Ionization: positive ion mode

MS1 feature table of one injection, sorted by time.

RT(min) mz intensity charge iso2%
12.41 313.903 1.0e1 - -
12.42 112.955 8.9e0 - -
12.43 100.010 1.3e1 - -
12.43 125.968 1.2e1 - -
12.43 254.914 7.1e0 - -
12.44 101.074 1.7e1 - -
12.44 484.374 7.7e0 - -
12.45 185.985 7.1e0 - -
12.46 124.960 7.4e0 - -
12.46 161.974 7.1e0 - -
12.47 140.958 1.7e1 - -
12.47 284.903 1.5e1 - -
12.47 101.071 1.3e1 - -
12.48 113.015 2.7e1 - -
12.49 158.002 9.5e0 - -
12.50 154.968 1.4e1 - -
12.50 473.354 8.1e0 - -
12.51 113.966 4.7e1 - -
12.51 145.959 2.9e1 - -
12.51 117.962 1.2e1 - -
12.51 146.978 9.1e0 - -
12.53 110.518 8.1e0 - -
12.54 101.009 8.1e0 - -
12.55 140.998 2.6e1 - -
12.57 523.361 4.2e1 - -
12.57 138.978 1.3e1 - -
12.57 101.507 1.2e1 - -
12.57 517.377 1.0e1 - -
12.59 149.023 2.6e1 - -
12.59 213.886 9.1e0 - -
12.60 101.073 1.4e1 - -
12.60 279.161 9.7e0 - -
12.60 101.009 8.1e0 - -
12.61 223.990 1.8e1 - -
12.61 600.474 7.1e0 - -
12.62 182.973 4.2e1 - -
12.62 109.517 1.0e1 - -
12.62 241.890 3.6e1 1 88
12.62 114.969 7.1e0 - -
12.63 512.415 1.8e1 - -
12.63 138.976 1.4e1 - -
12.64 143.960 4.3e1 - -
12.64 513.420 1.2e1 - -
12.65 473.353 1.5e1 - -
12.66 112.518 2.6e1 - -
12.66 125.969 9.1e0 - -
12.69 600.474 9.1e0 - -
12.70 241.885 3.2e1 - -
12.70 468.398 2.3e1 - -
12.70 130.966 1.2e1 - -
12.70 201.009 1.1e1 - -
12.71 363.318 9.1e0 - -
12.73 101.007 9.1e0 - -
12.73 185.988 9.6e0 - -
12.74 128.952 2.2e1 - -
12.74 223.991 1.5e1 - -
12.74 125.968 1.3e1 - -
12.74 430.319 1.0e1 - -
12.74 126.974 7.7e0 - -
12.76 113.965 4.8e1 - -
12.76 113.016 2.9e1 - -
12.76 112.520 2.6e1 - -
12.76 117.961 1.6e1 - -
12.76 102.088 9.7e0 - -
12.76 242.890 8.1e0 - -
12.78 140.955 1.2e1 - -
12.79 163.992 1.0e1 - -
12.79 112.517 2.8e1 - -
12.81 128.956 1.8e1 - -
12.81 195.998 1.0e1 - -
12.82 110.019 4.6e1 - -
12.82 284.910 1.2e1 - -
12.82 468.395 1.2e1 - -
12.83 242.887 1.2e1 - -
12.84 158.962 3.8e1 - -
12.84 178.992 1.1e1 - -
12.84 111.981 8.1e0 - -
12.84 110.520 7.1e0 - -
12.85 145.953 2.5e1 - -
12.85 424.369 1.7e1 - -
12.86 243.892 2.7e1 - -
12.86 165.988 2.1e1 - -
12.86 156.996 1.2e1 - -
12.86 100.958 9.1e0 - -
12.86 102.126 7.1e0 - -
12.87 101.070 1.3e1 - -
12.88 163.987 1.0e1 - -
12.89 145.957 2.4e1 - -
12.90 144.984 1.2e1 - -
12.90 169.976 8.4e0 - -
12.90 140.956 1.3e1 - -
12.90 158.004 1.0e1 - -
12.91 114.014 1.1e1 - -
12.92 363.321 1.8e1 - -
12.93 112.516 2.5e1 - -
12.93 142.991 1.6e1 - -
12.93 256.913 1.0e1 - -
12.93 178.996 8.1e0 - -
12.93 100.961 8.1e0 - -
12.93 171.150 7.1e0 - -
12.94 182.966 3.8e1 - -
12.94 128.954 1.7e1 - -
12.94 101.074 1.3e1 - -
12.95 385.290 2.2e1 - -
12.95 154.993 1.7e1 - -
12.95 364.336 8.9e0 - -
12.95 510.278 8.5e0 - -
12.96 140.997 3.1e1 - -
12.96 223.991 1.7e1 - -
12.96 182.193 9.1e0 - -
12.98 241.884 3.6e1 - -
12.99 146.981 7.7e0 - -
13.00 113.967 3.6e1 - -
13.00 509.282 3.1e1 - -
13.00 158.000 8.1e0 - -
13.01 112.519 3.5e1 - -
13.01 117.964 1.5e1 - -
13.01 100.957 7.1e0 - -
13.02 158.965 4.1e1 - -
13.02 531.421 8.1e0 - -
13.04 140.992 2.8e1 - -
13.04 256.921 1.1e1 - -
13.04 722.487 7.1e0 - -
13.05 101.071 1.9e1 - -
13.05 112.968 1.5e1 - -
13.05 138.969 1.1e1 - -
13.05 102.508 8.1e0 - -
13.06 158.961 4.1e1 - -
13.06 223.987 2.2e1 - -
13.08 114.017 1.3e1 - -
13.09 241.883 3.4e1 - -
13.09 140.957 2.1e1 - -
13.09 101.012 1.1e1 - -
13.10 113.964 3.3e1 - -
13.10 102.094 1.4e1 - -
13.10 570.474 8.1e0 - -
13.11 243.885 3.8e1 - -
13.11 145.952 2.2e1 - -
13.11 407.350 8.1e0 - -
13.12 112.518 3.8e1 - -
13.12 335.265 1.4e1 - -
13.12 100.957 9.1e0 - -
13.13 452.388 7.1e0 - -
13.13 161.973 7.1e0 - -
13.14 526.424 1.1e1 - -
13.15 258.890 1.0e1 - -
13.16 137.967 1.7e1 - -
13.16 117.958 1.4e1 - -
13.16 424.353 9.1e0 - -
13.17 242.894 8.1e0 - -
13.17 125.971 1.4e1 - -
13.17 385.299 9.4e0 - -
13.19 145.957 2.5e1 - -
13.19 140.958 1.3e1 - -
13.20 165.988 2.2e1 - -
13.20 102.093 9.1e0 - -
13.21 128.954 1.5e1 - -
13.22 241.888 4.2e1 - -
13.23 143.959 5.3e1 - -
13.23 140.994 3.5e1 - -
13.23 245.883 1.9e1 - -
13.23 149.990 8.1e0 - -
13.24 380.341 1.0e1 - -
13.25 137.964 1.4e1 - -
13.27 186.977 4.2e1 - -
13.28 158.008 8.5e0 - -
13.28 130.970 8.1e0 - -
13.29 256.915 9.3e0 - -
13.31 337.277 3.2e1 - -
13.31 417.236 1.5e1 - -
13.32 100.011 1.9e1 - -
13.32 111.983 9.4e0 - -
13.33 114.017 1.3e1 - -
13.33 242.887 1.3e1 - -
13.33 101.010 1.3e1 - -
13.34 113.965 3.4e1 - -
13.34 128.950 1.6e1 - -
13.34 142.986 1.7e1 - -
13.35 182.968 3.8e1 - -
13.35 100.956 8.3e0 - -
13.36 241.884 3.3e1 - -
13.36 108.960 7.1e0 - -
13.37 115.966 3.6e1 - -
13.37 145.957 2.7e1 - -
13.38 163.994 1.1e1 - -
13.38 101.076 9.1e0 - -
13.39 101.506 1.4e1 - -
13.39 101.007 1.3e1 - -
13.39 137.963 1.3e1 - -
13.39 117.963 1.5e1 - -
13.41 158.963 3.1e1 - -
13.42 125.967 1.5e1 - -
13.42 531.384 9.1e0 - -
13.44 140.997 4.2e1 - -
13.44 110.020 3.1e1 - -
13.44 142.991 2.0e1 - -
13.44 128.953 1.7e1 - -
13.44 243.885 3.9e1 - -
13.44 101.506 9.1e0 - -
13.45 223.989 2.7e1 - -
13.46 182.191 8.4e0 - -
13.47 145.960 2.2e1 - -
13.47 117.962 1.6e1 - -
13.47 114.017 1.2e1 - -
13.48 112.518 3.7e1 - -
13.49 337.274 2.8e1 - -
13.50 110.018 3.8e1 - -
13.50 186.982 3.5e1 - -
13.51 102.505 7.1e0 - -
13.52 109.516 8.1e0 - -
13.54 165.983 1.4e1 - -
13.54 144.991 1.2e1 - -
13.54 153.953 7.1e0 - -
13.55 337.281 3.8e1 - -
13.55 473.270 2.6e1 - -
13.55 492.280 1.4e1 - -
13.55 336.309 1.0e1 - -
13.56 509.293 3.6e1 - -
13.57 143.963 5.5e1 - -
13.57 140.998 3.7e1 - -
13.57 137.968 1.2e1 - -
13.58 243.886 3.5e1 - -
13.58 101.009 1.4e1 - -
13.58 125.972 1.1e1 - -
13.59 182.964 4.1e1 - -
13.59 491.268 3.4e1 - -
13.59 165.989 1.7e1 - -
13.59 526.444 8.1e0 - -
13.60 509.284 2.7e1 - -
13.60 101.072 2.0e1 - -
13.60 304.975 1.7e1 - -
13.61 140.994 3.5e1 - -
13.61 100.012 1.9e1 - -
13.61 466.416 8.1e0 - -
13.61 521.230 8.1e0 - -
13.61 337.273 3.8e1 - -
13.61 491.278 3.6e1 - -
13.61 109.969 9.6e0 - -
13.61 178.993 8.7e0 - -
13.61 452.398 7.8e0 - -
13.62 965.546 2.1e1 - -
13.62 117.962 1.4e1 - -
13.63 483.277 5.2e1 - -
13.63 505.253 5.1e1 - -
13.63 313.262 1.4e1 - -
13.63 138.976 1.3e1 - -
13.63 256.916 1.1e1 - -
13.63 291.605 1.0e1 - -
13.63 130.968 9.1e0 - -
13.64 101.012 1.5e1 - -
13.64 511.210 9.1e0 - -
13.64 682.131 7.1e0 - -
13.65 537.194 2.6e1 1 -
13.65 154.968 2.1e1 - -
13.65 578.193 1.8e1 - -
13.65 140.959 1.1e1 - -
13.65 474.295 1.0e1 - -
13.66 536.195 2.3e1 - -
13.66 834.626 7.1e0 - -
13.66 186.981 2.8e1 - -
13.66 399.309 1.1e1 - -
13.66 377.332 7.1e0 - -
13.68 158.966 2.6e1 - -
13.68 111.119 9.7e0 - -
13.69 541.188 2.9e1 - -
13.69 270.598 2.0e1 - -
13.70 509.283 1.4e1 - -
13.70 795.518 7.1e0 - -
13.72 113.965 3.4e1 - -
13.72 291.105 8.1e0 - -
13.72 140.997 4.4e1 - -
13.72 223.992 2.6e1 - -
13.72 282.911 1.0e1 - -
13.73 564.551 1.0e1 - -
13.74 101.507 1.5e1 - -
13.74 422.386 1.1e1 - -
13.75 834.614 2.0e1 - -
13.75 144.982 1.6e1 - -
13.76 182.966 4.3e1 - -
13.76 145.959 3.0e1 - -
13.77 115.966 3.3e1 - -
13.77 594.618 8.1e0 - -
13.77 223.988 2.4e1 - -
13.77 124.956 7.1e0 - -
13.78 140.993 4.0e1 - -
13.78 440.391 1.1e1 - -
13.78 424.355 1.0e1 - -
13.78 125.973 9.1e0 - -
13.78 482.406 9.1e0 - -
13.79 244.892 9.1e0 - -
13.79 215.896 7.1e0 - -
13.80 114.017 1.6e1 - -
13.80 117.957 1.0e1 - -
13.81 141.986 4.7e1 - -
13.81 186.978 4.1e1 - -
13.81 284.913 2.4e1 - -
13.81 165.985 1.5e1 - -
13.82 182.964 4.2e1 - -
13.82 115.966 3.3e1 - -
13.82 101.012 8.7e0 - -
13.83 110.017 2.5e1 - -
13.83 154.966 1.4e1 - -
13.83 113.016 4.7e1 - -
13.83 141.956 3.5e1 - -
13.84 140.997 3.8e1 - -
13.84 482.397 8.1e0 - -
13.85 165.989 2.3e1 - -
13.86 258.906 1.4e1 - -
13.86 746.575 1.4e1 - -
13.87 424.380 1.6e1 - -
13.87 101.008 1.5e1 - -
13.88 487.358 1.1e1 - -
13.88 243.885 4.6e1 - -
13.88 114.014 1.0e1 - -
13.89 112.518 3.5e1 - -
13.89 385.283 9.1e0 - -
13.89 707.478 8.1e0 - -
13.89 128.951 8.1e0 - -
13.90 100.013 1.9e1 - -
13.90 100.965 7.9e0 - -
13.91 182.969 4.2e1 - -
13.91 256.921 1.7e1 - -
13.91 450.421 7.1e0 - -
13.93 243.889 5.4e1 - -
13.93 101.074 2.5e1 - -
13.93 100.010 2.2e1 - -
13.93 399.312 1.0e1 - -
13.94 117.960 1.7e1 - -
13.94 125.972 1.3e1 - -
13.94 241.887 3.0e1 - -
13.94 223.995 2.4e1 - -
13.94 357.266 7.1e0 - -
13.95 112.960 9.1e0 - -
13.95 102.090 9.1e0 - -
13.95 178.993 9.1e0 - -
13.96 101.507 1.5e1 - -
13.98 110.018 2.9e1 - -
13.98 101.071 2.3e1 - -
13.99 137.964 9.3e0 - -
14.00 112.521 3.6e1 - -
14.00 109.518 7.1e0 - -
14.02 182.967 3.7e1 - -
14.02 245.876 2.5e1 - -
14.02 835.633 9.6e0 - -
14.03 137.970 1.5e1 - -
14.03 101.009 1.4e1 - -
14.03 101.965 1.3e1 - -
14.03 138.975 1.1e1 - -
14.03 862.668 9.1e0 - -
14.03 112.954 7.1e0 - -
14.04 140.996 5.2e1 - -
14.04 117.966 2.0e1 - -
14.04 291.893 9.1e0 - -
14.05 141.962 4.1e1 - -
14.05 165.990 2.1e1 - -
14.05 422.386 1.7e1 - -
14.05 790.590 1.6e1 - -
14.05 100.010 1.6e1 - -
14.05 125.969 9.7e0 - -
14.06 102.508 7.1e0 - -
14.08 110.018 2.9e1 - -
14.08 337.285 8.1e0 - -
14.08 632.609 7.5e0 - -
14.08 473.341 7.1e0 - -
14.08 380.337 7.1e0 - -
14.09 154.965 1.1e1 - -
14.09 729.541 9.1e0 - -
14.09 552.558 8.1e0 - -
14.10 141.987 4.0e1 - -
14.10 114.016 1.1e1 - -
14.10 536.525 9.1e0 - -
14.10 110.975 7.5e0 - -
14.10 592.570 1.1e1 - -
14.11 182.961 4.4e1 - -
14.12 702.540 1.4e1 - -
14.12 100.963 1.0e1 - -
14.12 608.617 8.6e0 - -
14.13 100.013 2.8e1 - -
14.13 101.508 1.6e1 - -
14.13 286.912 1.3e1 - -
14.14 156.989 1.6e1 - -
14.14 746.548 1.1e1 - -
14.14 102.087 8.3e0 - -
14.14 790.578 8.1e0 - -
14.15 223.987 3.1e1 - -
14.15 102.125 8.0e0 - -
14.16 466.428 1.7e1 - -
14.16 149.024 7.1e0 - -
14.16 279.234 4.7e1 - -
14.17 661.244 1.3e1 - -
14.17 578.554 1.1e1 - -
14.17 336.289 8.1e0 - -
14.17 336.156 7.1e0 - -
14.18 464.434 1.0e1 - -
14.18 337.144 9.1e0 - -
14.18 111.979 7.1e0 - -
14.20 113.521 8.1e0 - -
14.20 554.558 7.1e0 - -
14.21 284.913 2.8e1 - -
14.21 538.546 7.1e0 - -
